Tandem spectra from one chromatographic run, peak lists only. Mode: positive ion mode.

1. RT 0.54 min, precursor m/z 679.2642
| m/z | rel. int. |
|---|---|
| 215.024 | 3 |
| 257.990 | 3 |
| 337.103 | 66 |
| 338.106 | 11 |
| 338.214 | 3 |
| 358.213 | 3 |
| 365.078 | 8 |
| 365.135 | 100 |
| 366.093 | 3 |
| 366.141 | 26 |
| 367.152 | 3 |
| 467.027 | 6 |
| 530.439 | 3 |
| 558.656 | 4 |
| 560.423 | 3 |
| 560.863 | 6 |
| 575.709 | 3 |
| 586.972 | 3 |
| 639.306 | 3 |
| 640.009 | 4 |
| 655.856 | 3 |
| 661.045 | 3 |

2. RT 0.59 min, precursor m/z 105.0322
| m/z | rel. int. |
|---|---|
| 77.038 | 21 |
| 103.016 | 10 |
| 105.032 | 100 |

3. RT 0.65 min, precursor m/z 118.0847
| m/z | rel. int. |
|---|---|
| 76.933 | 5 |
| 94.013 | 7 |
| 118.085 | 100 |

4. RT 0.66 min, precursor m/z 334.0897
| m/z | rel. int. |
|---|---|
| 105.031 | 5 |
| 149.059 | 100 |
| 150.062 | 17 |
| 202.949 | 3 |
| 250.934 | 2 |
| 280.163 | 3 |
| 297.193 | 2 |
| 334.090 | 5 |

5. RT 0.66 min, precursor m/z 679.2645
| m/z | rel. int. |
|---|---|
| 149.061 | 2 |
| 249.040 | 3 |
| 336.929 | 2 |
| 337.101 | 64 |
| 338.108 | 8 |
| 365.070 | 5 |
| 365.134 | 100 |
| 365.734 | 3 |
| 366.139 | 43 |
| 367.138 | 6 |
| 395.768 | 3 |
| 399.067 | 3 |
| 408.957 | 3 |
| 425.203 | 3 |
| 427.112 | 3 |
| 437.914 | 3 |
| 452.918 | 2 |
| 480.538 | 3 |
| 571.939 | 3 |
| 578.290 | 3 |
| 585.514 | 3 |
| 594.414 | 2 |

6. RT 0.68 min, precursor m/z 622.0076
| m/z | rel. int. |
|---|---|
| 133.103 | 53 |
| 194.968 | 31 |
| 223.932 | 37 |
| 228.966 | 66 |
| 245.944 | 32 |
| 271.932 | 40 |
| 284.114 | 43 |
| 290.926 | 35 |
| 299.062 | 31 |
| 331.950 | 35 |
| 334.101 | 100 |
| 337.091 | 60 |
| 351.966 | 34 |
| 370.964 | 49 |
| 396.999 | 35 |
| 399.067 | 32 |
| 434.965 | 37 |
| 448.008 | 37 |
| 540.010 | 68 |
| 570.013 | 35 |
| 577.477 | 32 |
| 586.581 | 32 |

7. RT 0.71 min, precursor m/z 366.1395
| m/z | rel. int. |
|---|---|
| 131.978 | 9 |
| 178.998 | 5 |
| 243.119 | 8 |
| 272.954 | 9 |
| 274.000 | 6 |
| 314.118 | 10 |
| 319.045 | 9 |
| 334.927 | 8 |
| 359.875 | 5 |
| 363.001 | 8 |
| 364.029 | 6 |
| 366.141 | 100 |

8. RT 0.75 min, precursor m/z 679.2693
| m/z | rel. int. |
|---|---|
| 105.031 | 4 |
| 140.067 | 3 |
| 255.001 | 4 |
| 270.888 | 4 |
| 327.117 | 3 |
| 337.105 | 60 |
| 338.107 | 7 |
| 360.888 | 4 |
| 365.137 | 100 |
| 366.101 | 3 |
| 366.136 | 25 |
| 412.851 | 3 |
| 440.763 | 3 |
| 450.544 | 5 |
| 489.775 | 4 |
| 500.671 | 3 |
| 505.910 | 3 |
| 547.907 | 3 |
| 583.665 | 4 |
| 599.737 | 4 |
| 609.596 | 4 |
| 631.977 | 7 |

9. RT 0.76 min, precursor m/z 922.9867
| m/z | rel. int. |
|---|---|
| 229.921 | 16 |
| 245.934 | 11 |
| 247.933 | 31 |
| 250.909 | 8 |
| 319.933 | 9 |
| 321.928 | 18 |
| 339.936 | 9 |
| 342.920 | 7 |
| 433.945 | 7 |
| 451.953 | 11 |
| 453.950 | 13 |
| 454.931 | 8 |
| 543.962 | 7 |
| 545.955 | 15 |
| 565.963 | 34 |
| 657.972 | 8 |
| 675.981 | 11 |
| 677.974 | 64 |
| 678.970 | 8 |
| 769.989 | 9 |
| 789.987 | 100 |
| 790.992 | 11 |

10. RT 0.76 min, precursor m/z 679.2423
| m/z | rel. int. |
|---|---|
| 164.076 | 2 |
| 218.935 | 2 |
| 337.065 | 6 |
| 337.103 | 49 |
| 337.232 | 3 |
| 338.109 | 10 |
| 343.051 | 4 |
| 360.811 | 2 |
| 365.069 | 5 |
| 365.136 | 100 |
| 366.091 | 2 |
| 366.135 | 16 |
| 367.140 | 6 |
| 416.797 | 2 |
| 487.035 | 2 |
| 500.993 | 2 |
| 525.524 | 2 |
| 610.647 | 2 |
| 620.456 | 2 |

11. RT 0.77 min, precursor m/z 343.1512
| m/z | rel. int. |
|---|---|
| 96.093 | 2 |
| 105.034 | 31 |
| 123.042 | 2 |
| 133.965 | 3 |
| 149.063 | 2 |
| 163.075 | 100 |
| 164.075 | 10 |
| 198.981 | 2 |
| 300.880 | 4 |
| 313.702 | 2 |

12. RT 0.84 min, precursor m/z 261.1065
| m/z | rel. int. |
|---|---|
| 161.050 | 7 |
| 161.971 | 5 |
| 191.143 | 11 |
| 235.049 | 10 |
| 252.978 | 12 |
| 254.956 | 6 |
| 255.975 | 8 |
| 261.109 | 100 |

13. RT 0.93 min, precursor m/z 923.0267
| m/z | rel. int. |
|---|---|
| 229.919 | 7 |
| 245.936 | 7 |
| 247.933 | 18 |
| 248.913 | 5 |
| 250.913 | 6 |
| 299.927 | 4 |
| 319.931 | 6 |
| 321.929 | 13 |
| 339.937 | 6 |
| 433.939 | 6 |
| 453.953 | 10 |
| 454.942 | 5 |
| 543.959 | 5 |
| 545.958 | 6 |
| 563.972 | 4 |
| 565.959 | 17 |
| 657.974 | 8 |
| 677.974 | 38 |
| 678.981 | 6 |
| 789.987 | 61 |
| 790.992 | 8 |
| 923.014 | 100 |

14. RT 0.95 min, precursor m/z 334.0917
| m/z | rel. int. |
|---|---|
| 105.032 | 6 |
| 148.807 | 3 |
| 149.059 | 100 |
| 150.060 | 13 |
| 160.985 | 2 |
| 163.079 | 2 |
| 179.002 | 4 |
| 202.983 | 2 |
| 261.046 | 2 |

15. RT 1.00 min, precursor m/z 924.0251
| m/z | rel. int. |
|---|---|
| 247.931 | 4 |
| 321.929 | 3 |
| 453.946 | 2 |
| 565.960 | 3 |
| 677.977 | 8 |
| 789.990 | 10 |
| 922.010 | 100 |
| 924.013 | 2 |

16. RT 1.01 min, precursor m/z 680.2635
| m/z | rel. int. |
|---|---|
| 129.055 | 3 |
| 149.060 | 4 |
| 233.069 | 4 |
| 298.978 | 4 |
| 302.944 | 3 |
| 331.212 | 3 |
| 337.072 | 7 |
| 337.107 | 47 |
| 343.950 | 7 |
| 365.136 | 100 |
| 365.392 | 3 |
| 366.136 | 21 |
| 367.138 | 4 |
| 370.739 | 5 |
| 389.237 | 3 |
| 427.099 | 3 |
| 495.869 | 3 |
| 554.773 | 3 |
| 580.406 | 4 |
| 588.864 | 3 |
| 590.523 | 5 |
| 638.047 | 3 |

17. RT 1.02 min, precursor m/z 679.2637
| m/z | rel. int. |
|---|---|
| 214.989 | 3 |
| 266.969 | 2 |
| 305.282 | 4 |
| 337.042 | 2 |
| 337.068 | 3 |
| 337.106 | 51 |
| 338.108 | 15 |
| 365.136 | 100 |
| 366.138 | 14 |
| 585.548 | 2 |
| 589.403 | 2 |
| 617.972 | 2 |
| 645.526 | 2 |

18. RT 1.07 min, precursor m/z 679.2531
| m/z | rel. int. |
|---|---|
| 296.880 | 2 |
| 335.787 | 2 |
| 337.109 | 42 |
| 338.114 | 15 |
| 339.117 | 4 |
| 365.090 | 9 |
| 365.135 | 100 |
| 366.140 | 16 |
| 369.878 | 2 |
| 398.417 | 2 |
| 399.083 | 3 |
| 430.956 | 3 |
| 434.064 | 2 |
| 481.266 | 4 |
| 509.213 | 4 |
| 513.076 | 2 |
| 534.314 | 2 |
| 535.086 | 3 |
| 596.926 | 3 |
| 631.114 | 3 |
| 634.649 | 2 |
| 638.924 | 4 |

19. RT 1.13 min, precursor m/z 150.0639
| m/z | rel. int. |
|---|---|
| 90.905 | 9 |
| 97.969 | 9 |
| 105.033 | 62 |
| 150.062 | 100 |

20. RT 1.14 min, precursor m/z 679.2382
| m/z | rel. int. |
|---|---|
| 163.072 | 3 |
| 199.020 | 3 |
| 215.022 | 3 |
| 312.796 | 5 |
| 335.193 | 3 |
| 337.104 | 59 |
| 338.100 | 9 |
| 339.107 | 5 |
| 340.823 | 3 |
| 365.085 | 7 |
| 365.135 | 100 |
| 366.138 | 13 |
| 413.903 | 2 |
| 426.084 | 3 |
| 431.977 | 3 |
| 442.082 | 2 |
| 464.813 | 4 |
| 533.781 | 4 |
| 542.876 | 3 |
| 583.342 | 5 |
| 586.719 | 3 |
| 634.534 | 3 |

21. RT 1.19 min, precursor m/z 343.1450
| m/z | rel. int. |
|---|---|
| 105.033 | 23 |
| 106.050 | 2 |
| 121.088 | 2 |
| 141.017 | 3 |
| 149.063 | 2 |
| 163.075 | 100 |
| 164.077 | 13 |
| 190.006 | 3 |
| 238.996 | 2 |
| 261.113 | 3 |
| 283.027 | 4 |
| 285.028 | 2 |
| 296.097 | 2 |
| 307.264 | 3 |
| 325.821 | 3 |
| 331.152 | 3 |

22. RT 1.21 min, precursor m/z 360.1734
| m/z | rel. int. |
|---|---|
| 105.032 | 16 |
| 150.064 | 6 |
| 154.944 | 4 |
| 163.075 | 100 |
| 164.079 | 16 |
| 168.073 | 5 |
| 216.897 | 4 |
| 233.069 | 4 |
| 244.946 | 4 |
| 247.083 | 6 |
| 256.907 | 5 |
| 277.140 | 5 |
| 282.032 | 5 |
| 283.018 | 6 |
| 316.827 | 6 |
| 331.147 | 4 |
| 339.980 | 5 |
| 345.081 | 7 |
| 358.044 | 6 |

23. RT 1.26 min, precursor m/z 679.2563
| m/z | rel. int. |
|---|---|
| 118.921 | 3 |
| 243.089 | 2 |
| 261.063 | 2 |
| 336.977 | 4 |
| 337.103 | 49 |
| 338.110 | 11 |
| 339.114 | 2 |
| 340.118 | 3 |
| 365.068 | 3 |
| 365.136 | 100 |
| 366.139 | 24 |
| 367.140 | 6 |
| 443.964 | 2 |
| 475.346 | 2 |
| 516.779 | 2 |
| 608.648 | 2 |
| 632.916 | 2 |
| 637.537 | 2 |
| 642.258 | 3 |

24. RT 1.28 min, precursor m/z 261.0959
| m/z | rel. int. |
|---|---|
| 112.118 | 68 |
| 134.057 | 100 |
| 149.015 | 57 |
| 163.072 | 43 |
| 209.156 | 92 |
| 239.023 | 68 |
| 241.984 | 68 |
| 242.094 | 68 |
| 251.081 | 62 |
| 258.919 | 62 |

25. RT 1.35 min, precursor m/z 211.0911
| m/z | rel. int. |
|---|---|
| 105.032 | 64 |
| 105.066 | 4 |
| 116.971 | 5 |
| 126.090 | 4 |
| 142.974 | 5 |
| 149.027 | 5 |
| 149.059 | 100 |
| 150.062 | 16 |
| 175.104 | 6 |
| 178.986 | 7 |
| 190.012 | 4 |
| 195.017 | 6 |
| 195.126 | 5 |
| 200.001 | 5 |
| 211.090 | 5 |

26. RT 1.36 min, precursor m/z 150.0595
| m/z | rel. int. |
|---|---|
| 89.059 | 6 |
| 104.011 | 12 |
| 105.031 | 48 |
| 106.036 | 18 |
| 110.006 | 5 |
| 122.002 | 11 |
| 127.023 | 9 |
| 140.949 | 8 |
| 145.187 | 10 |
| 150.062 | 100 |

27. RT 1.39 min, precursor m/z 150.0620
| m/z | rel. int. |
|---|---|
| 86.989 | 11 |
| 105.032 | 80 |
| 106.038 | 10 |
| 107.040 | 10 |
| 107.068 | 14 |
| 112.988 | 12 |
| 120.915 | 9 |
| 150.064 | 100 |

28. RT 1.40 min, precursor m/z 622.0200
| m/z | rel. int. |
|---|---|
| 185.948 | 11 |
| 207.068 | 8 |
| 209.063 | 10 |
| 229.970 | 11 |
| 232.921 | 10 |
| 247.928 | 8 |
| 268.925 | 7 |
| 337.014 | 8 |
| 337.104 | 9 |
| 343.951 | 10 |
| 351.954 | 7 |
| 354.421 | 7 |
| 358.235 | 8 |
| 367.968 | 7 |
| 390.098 | 7 |
| 404.764 | 7 |
| 409.053 | 8 |
| 412.964 | 7 |
| 471.482 | 10 |
| 479.846 | 7 |
| 498.596 | 11 |
| 622.027 | 100 |

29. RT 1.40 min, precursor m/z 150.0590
| m/z | rel. int. |
|---|---|
| 84.957 | 25 |
| 98.999 | 12 |
| 105.034 | 100 |
| 106.035 | 39 |
| 132.000 | 46 |

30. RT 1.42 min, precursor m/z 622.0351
| m/z | rel. int. |
|---|---|
| 127.115 | 38 |
| 132.929 | 39 |
| 141.092 | 74 |
| 222.007 | 44 |
| 247.930 | 58 |
| 250.858 | 36 |
| 251.018 | 48 |
| 287.946 | 76 |
| 290.932 | 36 |
| 292.920 | 58 |
| 328.918 | 39 |
| 334.927 | 44 |
| 337.098 | 100 |
| 351.974 | 36 |
| 430.982 | 58 |
| 475.866 | 38 |
| 495.355 | 52 |
| 538.911 | 39 |
| 540.011 | 58 |
| 586.673 | 42 |
| 594.210 | 36 |
| 594.639 | 50 |

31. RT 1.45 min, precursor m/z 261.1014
| m/z | rel. int. |
|---|---|
| 88.074 | 100 |
| 158.933 | 71 |
| 164.986 | 71 |
| 168.922 | 64 |
| 182.950 | 64 |
| 215.022 | 93 |
| 220.940 | 93 |
| 232.934 | 89 |
| 243.986 | 57 |
| 256.018 | 79 |

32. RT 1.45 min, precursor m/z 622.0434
| m/z | rel. int. |
|---|---|
| 185.939 | 61 |
| 233.032 | 51 |
| 243.944 | 43 |
| 254.970 | 43 |
| 334.977 | 45 |
| 337.105 | 75 |
| 337.205 | 39 |
| 365.134 | 55 |
| 366.140 | 69 |
| 383.811 | 43 |
| 391.976 | 57 |
| 456.902 | 65 |
| 478.010 | 100 |
| 478.962 | 51 |
| 507.838 | 41 |
| 528.549 | 45 |
| 534.246 | 98 |
| 542.949 | 43 |
| 545.162 | 43 |
| 570.526 | 61 |
| 598.598 | 71 |
| 603.016 | 51 |

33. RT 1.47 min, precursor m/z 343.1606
| m/z | rel. int. |
|---|---|
| 105.032 | 30 |
| 149.061 | 4 |
| 163.075 | 100 |
| 164.078 | 13 |
| 165.075 | 2 |
| 192.994 | 2 |
| 237.124 | 2 |
| 259.989 | 3 |
| 266.070 | 3 |
| 285.059 | 2 |

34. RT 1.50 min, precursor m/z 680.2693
| m/z | rel. int. |
|---|---|
| 233.923 | 2 |
| 337.105 | 42 |
| 338.111 | 7 |
| 339.108 | 6 |
| 365.136 | 100 |
| 366.136 | 11 |
| 367.149 | 4 |
| 411.362 | 3 |
| 417.995 | 2 |
| 446.088 | 3 |
| 573.775 | 2 |
| 637.540 | 4 |

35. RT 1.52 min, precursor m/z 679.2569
| m/z | rel. int. |
|---|---|
| 336.976 | 2 |
| 337.060 | 5 |
| 337.105 | 53 |
| 338.114 | 14 |
| 365.135 | 100 |
| 366.138 | 19 |
| 508.506 | 2 |
| 565.331 | 3 |

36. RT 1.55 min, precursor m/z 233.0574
| m/z | rel. int. |
|---|---|
| 105.033 | 100 |
| 115.074 | 27 |
| 138.061 | 33 |
| 155.105 | 17 |
| 162.995 | 17 |
| 164.986 | 22 |
| 176.936 | 20 |
| 178.999 | 16 |
| 182.989 | 16 |
| 189.041 | 24 |
| 193.999 | 17 |
| 197.008 | 66 |
| 207.061 | 27 |
| 210.065 | 29 |
| 215.019 | 26 |
| 218.061 | 28 |

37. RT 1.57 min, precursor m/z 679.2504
| m/z | rel. int. |
|---|---|
| 105.030 | 3 |
| 163.079 | 2 |
| 167.066 | 2 |
| 251.089 | 4 |
| 267.008 | 5 |
| 337.102 | 46 |
| 338.104 | 18 |
| 339.114 | 2 |
| 364.951 | 3 |
| 365.064 | 5 |
| 365.133 | 100 |
| 365.272 | 3 |
| 366.062 | 3 |
| 366.137 | 19 |
| 367.133 | 3 |
| 368.885 | 2 |
| 436.903 | 3 |
| 441.879 | 3 |
| 483.261 | 3 |
| 539.930 | 2 |
| 555.120 | 2 |
| 607.936 | 3 |

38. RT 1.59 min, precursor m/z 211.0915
| m/z | rel. int. |
|---|---|
| 77.033 | 4 |
| 105.032 | 45 |
| 135.081 | 9 |
| 146.968 | 6 |
| 149.059 | 100 |
| 150.061 | 11 |
| 167.024 | 5 |
| 175.066 | 7 |
| 184.970 | 4 |
| 188.928 | 4 |
| 197.012 | 3 |

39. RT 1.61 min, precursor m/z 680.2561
| m/z | rel. int. |
|---|---|
| 243.086 | 2 |
| 267.055 | 2 |
| 272.844 | 2 |
| 337.104 | 35 |
| 338.111 | 5 |
| 340.253 | 3 |
| 365.135 | 100 |
| 366.136 | 17 |
| 366.977 | 2 |
| 367.141 | 3 |
| 380.000 | 3 |
| 424.882 | 2 |
| 432.695 | 2 |
| 447.451 | 2 |
| 508.897 | 3 |
| 551.675 | 4 |
| 553.345 | 2 |
| 568.016 | 4 |
| 606.062 | 2 |
| 607.493 | 3 |
| 662.480 | 3 |

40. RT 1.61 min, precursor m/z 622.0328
| m/z | rel. int. |
|---|---|
| 253.100 | 8 |
| 263.950 | 9 |
| 285.911 | 7 |
| 289.922 | 11 |
| 290.006 | 11 |
| 291.930 | 7 |
| 304.994 | 8 |
| 310.998 | 9 |
| 331.957 | 11 |
| 337.097 | 14 |
| 338.105 | 8 |
| 366.138 | 8 |
| 393.915 | 9 |
| 395.234 | 9 |
| 407.062 | 8 |
| 416.008 | 9 |
| 417.092 | 9 |
| 420.476 | 10 |
| 434.077 | 9 |
| 491.043 | 9 |
| 501.869 | 9 |
| 622.029 | 100 |

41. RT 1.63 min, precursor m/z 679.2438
| m/z | rel. int. |
|---|---|
| 105.033 | 5 |
| 163.068 | 2 |
| 228.911 | 2 |
| 243.101 | 3 |
| 268.083 | 3 |
| 306.814 | 2 |
| 337.100 | 42 |
| 338.110 | 13 |
| 339.103 | 4 |
| 364.202 | 3 |
| 365.004 | 3 |
| 365.048 | 3 |
| 365.093 | 6 |
| 365.136 | 100 |
| 366.140 | 25 |
| 511.474 | 3 |
| 530.824 | 3 |
| 552.307 | 3 |
| 559.321 | 3 |
| 559.766 | 3 |
| 564.821 | 2 |
| 598.809 | 2 |

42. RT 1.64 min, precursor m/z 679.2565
| m/z | rel. int. |
|---|---|
| 96.126 | 7 |
| 147.031 | 5 |
| 265.921 | 8 |
| 274.930 | 4 |
| 313.938 | 5 |
| 337.106 | 100 |
| 338.108 | 25 |
| 353.192 | 5 |
| 365.048 | 6 |
| 365.132 | 93 |
| 366.141 | 44 |
| 367.138 | 6 |
| 375.005 | 5 |
| 391.078 | 6 |
| 463.768 | 5 |
| 491.667 | 4 |
| 504.395 | 6 |
| 597.946 | 6 |
| 601.937 | 5 |
| 621.031 | 5 |
| 627.444 | 5 |
| 634.728 | 5 |

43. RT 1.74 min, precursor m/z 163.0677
| m/z | rel. int. |
|---|---|
| 105.032 | 100 |
| 118.026 | 25 |
| 137.052 | 16 |
| 139.980 | 29 |
| 151.042 | 28 |

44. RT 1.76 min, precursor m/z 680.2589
| m/z | rel. int. |
|---|---|
| 179.000 | 2 |
| 223.064 | 3 |
| 229.036 | 4 |
| 261.019 | 2 |
| 337.105 | 48 |
| 338.107 | 12 |
| 339.119 | 2 |
| 345.909 | 3 |
| 364.860 | 3 |
| 365.006 | 4 |
| 365.135 | 100 |
| 366.139 | 15 |
| 367.137 | 6 |
| 376.943 | 3 |
| 415.911 | 2 |
| 425.831 | 3 |
| 451.745 | 3 |
| 480.774 | 3 |
| 567.974 | 4 |
| 626.949 | 2 |
| 637.982 | 3 |
| 662.609 | 3 |

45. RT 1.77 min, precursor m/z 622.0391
| m/z | rel. int. |
|---|---|
| 163.077 | 100 |
| 206.971 | 38 |
| 225.927 | 36 |
| 233.077 | 39 |
| 239.000 | 52 |
| 244.923 | 43 |
| 245.942 | 84 |
| 247.005 | 38 |
| 307.145 | 34 |
| 337.110 | 70 |
| 346.931 | 34 |
| 354.820 | 39 |
| 389.090 | 38 |
| 393.968 | 43 |
| 478.996 | 36 |
| 492.923 | 34 |
| 514.946 | 36 |
| 530.005 | 41 |
| 562.925 | 34 |
| 572.115 | 34 |
| 584.727 | 55 |
| 599.542 | 45 |

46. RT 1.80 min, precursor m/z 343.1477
| m/z | rel. int. |
|---|---|
| 91.054 | 4 |
| 105.032 | 23 |
| 107.034 | 2 |
| 125.971 | 2 |
| 132.100 | 3 |
| 145.064 | 2 |
| 149.063 | 3 |
| 150.058 | 2 |
| 163.073 | 100 |
| 164.075 | 15 |
| 228.905 | 2 |
| 239.017 | 4 |
| 249.037 | 2 |
| 282.038 | 2 |
| 287.024 | 3 |

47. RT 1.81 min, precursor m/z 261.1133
| m/z | rel. int. |
|---|---|
| 99.047 | 5 |
| 112.040 | 6 |
| 115.071 | 5 |
| 121.063 | 5 |
| 123.113 | 6 |
| 154.941 | 4 |
| 163.078 | 5 |
| 194.085 | 5 |
| 197.030 | 4 |
| 203.101 | 4 |
| 205.035 | 8 |
| 207.139 | 8 |
| 208.096 | 8 |
| 214.910 | 5 |
| 227.989 | 8 |
| 236.946 | 5 |
| 255.997 | 9 |
| 256.954 | 4 |
| 261.110 | 100 |

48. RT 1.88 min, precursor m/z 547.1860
| m/z | rel. int. |
|---|---|
| 183.069 | 4 |
| 209.010 | 3 |
| 215.027 | 4 |
| 230.943 | 3 |
| 233.077 | 17 |
| 283.027 | 3 |
| 311.228 | 5 |
| 332.891 | 3 |
| 337.104 | 100 |
| 338.070 | 3 |
| 338.107 | 19 |
| 443.486 | 5 |
| 452.048 | 4 |
| 457.028 | 4 |
| 499.086 | 4 |
| 506.740 | 4 |
| 526.508 | 4 |
| 527.009 | 4 |
| 527.070 | 3 |
| 527.493 | 3 |
| 527.980 | 4 |
| 537.007 | 5 |

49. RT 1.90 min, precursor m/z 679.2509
| m/z | rel. int. |
|---|---|
| 106.037 | 2 |
| 118.834 | 2 |
| 237.984 | 3 |
| 260.950 | 3 |
| 294.251 | 3 |
| 337.102 | 54 |
| 337.699 | 3 |
| 338.104 | 13 |
| 339.112 | 4 |
| 365.082 | 4 |
| 365.135 | 100 |
| 366.050 | 2 |
| 366.137 | 17 |
| 367.139 | 4 |
| 469.101 | 3 |
| 543.076 | 3 |
| 576.981 | 2 |
| 587.563 | 2 |

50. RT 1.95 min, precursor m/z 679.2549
| m/z | rel. int. |
|---|---|
| 200.978 | 3 |
| 284.881 | 3 |
| 321.140 | 5 |
| 337.105 | 57 |
| 338.109 | 10 |
| 339.770 | 3 |
| 340.363 | 3 |
| 363.986 | 4 |
| 365.076 | 5 |
| 365.135 | 100 |
| 366.146 | 12 |
| 414.027 | 5 |
| 426.731 | 4 |
| 430.402 | 3 |
| 446.950 | 3 |
| 453.794 | 4 |
| 454.011 | 3 |
| 464.355 | 3 |
| 471.984 | 3 |
| 587.572 | 3 |
| 596.813 | 4 |
| 613.095 | 4 |

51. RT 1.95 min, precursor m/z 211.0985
| m/z | rel. int. |
|---|---|
| 105.031 | 60 |
| 106.034 | 18 |
| 123.045 | 4 |
| 149.059 | 100 |
| 150.059 | 4 |
| 153.004 | 5 |
| 175.057 | 4 |
| 176.983 | 5 |
| 199.036 | 8 |

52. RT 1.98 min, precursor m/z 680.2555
| m/z | rel. int. |
|---|---|
| 105.032 | 5 |
| 116.998 | 3 |
| 149.943 | 3 |
| 160.988 | 3 |
| 282.082 | 4 |
| 337.105 | 82 |
| 338.104 | 16 |
| 339.116 | 3 |
| 356.431 | 3 |
| 365.134 | 100 |
| 366.139 | 52 |
| 366.841 | 2 |
| 391.089 | 5 |
| 395.972 | 3 |
| 423.822 | 3 |
| 426.748 | 3 |
| 434.936 | 2 |
| 452.839 | 3 |
| 538.427 | 3 |
| 598.758 | 3 |
| 602.083 | 3 |
| 612.275 | 3 |

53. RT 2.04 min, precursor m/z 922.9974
| m/z | rel. int. |
|---|---|
| 229.924 | 6 |
| 232.925 | 8 |
| 245.937 | 11 |
| 247.932 | 23 |
| 248.914 | 9 |
| 250.912 | 12 |
| 299.923 | 8 |
| 319.934 | 10 |
| 321.928 | 21 |
| 339.939 | 8 |
| 341.936 | 8 |
| 433.941 | 13 |
| 453.947 | 20 |
| 545.958 | 11 |
| 565.961 | 27 |
| 657.969 | 11 |
| 675.977 | 9 |
| 677.977 | 52 |
| 678.977 | 12 |
| 789.988 | 100 |
| 790.992 | 15 |
| 808.007 | 9 |

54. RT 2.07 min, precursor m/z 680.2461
| m/z | rel. int. |
|---|---|
| 195.141 | 4 |
| 271.095 | 3 |
| 295.026 | 3 |
| 330.943 | 3 |
| 336.148 | 3 |
| 337.104 | 51 |
| 338.108 | 11 |
| 365.136 | 100 |
| 366.142 | 21 |
| 366.918 | 3 |
| 369.914 | 3 |
| 528.099 | 3 |
| 537.063 | 3 |
| 547.974 | 3 |
| 550.425 | 4 |
| 550.733 | 3 |
| 586.038 | 3 |
| 590.834 | 3 |
| 590.908 | 3 |
| 605.027 | 2 |
| 637.560 | 3 |
| 638.056 | 3 |

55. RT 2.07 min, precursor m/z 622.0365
| m/z | rel. int. |
|---|---|
| 162.997 | 64 |
| 211.021 | 80 |
| 269.029 | 68 |
| 271.027 | 77 |
| 312.004 | 93 |
| 331.949 | 59 |
| 336.957 | 75 |
| 337.114 | 91 |
| 351.951 | 86 |
| 365.104 | 61 |
| 367.041 | 57 |
| 377.980 | 61 |
| 399.066 | 64 |
| 435.072 | 80 |
| 458.864 | 100 |
| 463.651 | 64 |
| 472.348 | 66 |
| 479.982 | 57 |
| 509.877 | 61 |
| 513.898 | 64 |
| 528.714 | 61 |
| 596.584 | 64 |

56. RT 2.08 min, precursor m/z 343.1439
| m/z | rel. int. |
|---|---|
| 105.032 | 27 |
| 131.000 | 3 |
| 163.075 | 100 |
| 164.019 | 2 |
| 164.079 | 13 |
| 165.077 | 2 |
| 239.000 | 4 |
| 264.776 | 2 |
| 270.873 | 3 |
| 283.027 | 3 |

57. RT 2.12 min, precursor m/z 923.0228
| m/z | rel. int. |
|---|---|
| 229.918 | 8 |
| 245.936 | 7 |
| 246.921 | 5 |
| 247.932 | 19 |
| 250.911 | 5 |
| 256.968 | 5 |
| 319.935 | 7 |
| 321.928 | 10 |
| 341.937 | 8 |
| 342.925 | 7 |
| 431.941 | 6 |
| 433.946 | 5 |
| 453.951 | 12 |
| 543.964 | 6 |
| 545.959 | 6 |
| 565.958 | 17 |
| 657.966 | 5 |
| 677.978 | 42 |
| 678.977 | 14 |
| 789.990 | 57 |
| 790.995 | 11 |
| 923.013 | 100 |

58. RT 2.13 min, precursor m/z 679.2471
| m/z | rel. int. |
|---|---|
| 182.155 | 2 |
| 221.921 | 3 |
| 282.747 | 4 |
| 285.942 | 2 |
| 337.020 | 4 |
| 337.055 | 2 |
| 337.104 | 54 |
| 338.111 | 9 |
| 345.003 | 2 |
| 352.830 | 2 |
| 365.028 | 4 |
| 365.077 | 4 |
| 365.136 | 100 |
| 366.107 | 4 |
| 366.140 | 14 |
| 367.142 | 4 |
| 448.441 | 2 |
| 472.125 | 2 |
| 513.128 | 3 |
| 591.014 | 3 |
| 638.958 | 3 |
| 670.357 | 3 |

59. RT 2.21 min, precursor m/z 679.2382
| m/z | rel. int. |
|---|---|
| 179.001 | 3 |
| 231.034 | 2 |
| 267.060 | 2 |
| 337.034 | 4 |
| 337.055 | 3 |
| 337.104 | 53 |
| 338.105 | 13 |
| 364.985 | 2 |
| 365.136 | 100 |
| 366.140 | 19 |
| 459.399 | 2 |
| 500.583 | 4 |
| 526.500 | 2 |
| 547.565 | 3 |
| 608.370 | 2 |
| 615.994 | 3 |

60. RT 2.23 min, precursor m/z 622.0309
| m/z | rel. int. |
|---|---|
| 105.020 | 11 |
| 160.114 | 10 |
| 245.937 | 8 |
| 249.931 | 8 |
| 253.014 | 8 |
| 274.936 | 19 |
| 311.949 | 12 |
| 317.048 | 9 |
| 337.096 | 14 |
| 342.855 | 10 |
| 381.050 | 8 |
| 448.796 | 9 |
| 455.364 | 9 |
| 475.989 | 13 |
| 477.998 | 8 |
| 511.268 | 10 |
| 532.050 | 11 |
| 533.672 | 10 |
| 541.024 | 8 |
| 561.193 | 9 |
| 576.954 | 9 |
| 622.024 | 100 |

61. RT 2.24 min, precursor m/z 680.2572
| m/z | rel. int. |
|---|---|
| 179.000 | 2 |
| 185.857 | 2 |
| 337.105 | 68 |
| 338.105 | 19 |
| 365.082 | 5 |
| 365.134 | 100 |
| 366.102 | 3 |
| 366.141 | 24 |
| 367.139 | 6 |
| 441.282 | 2 |
| 445.215 | 2 |
| 477.251 | 2 |
| 493.079 | 2 |
| 599.051 | 2 |
| 632.081 | 3 |
| 637.539 | 3 |

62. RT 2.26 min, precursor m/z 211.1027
| m/z | rel. int. |
|---|---|
| 105.032 | 80 |
| 116.002 | 7 |
| 149.062 | 100 |
| 150.063 | 24 |
| 151.068 | 8 |
| 197.011 | 16 |
| 204.974 | 6 |

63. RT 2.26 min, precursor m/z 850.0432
| m/z | rel. int. |
|---|---|
| 105.035 | 8 |
| 176.991 | 10 |
| 227.923 | 13 |
| 245.935 | 12 |
| 334.950 | 11 |
| 359.944 | 10 |
| 411.942 | 9 |
| 437.028 | 9 |
| 472.344 | 8 |
| 504.892 | 9 |
| 555.813 | 11 |
| 563.968 | 8 |
| 656.472 | 10 |
| 675.985 | 14 |
| 676.359 | 11 |
| 689.819 | 9 |
| 691.318 | 12 |
| 711.097 | 12 |
| 749.449 | 8 |
| 807.996 | 100 |
| 808.993 | 14 |
| 832.561 | 9 |

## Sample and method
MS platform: maXis
Run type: blank
Title: Danone fermentation study
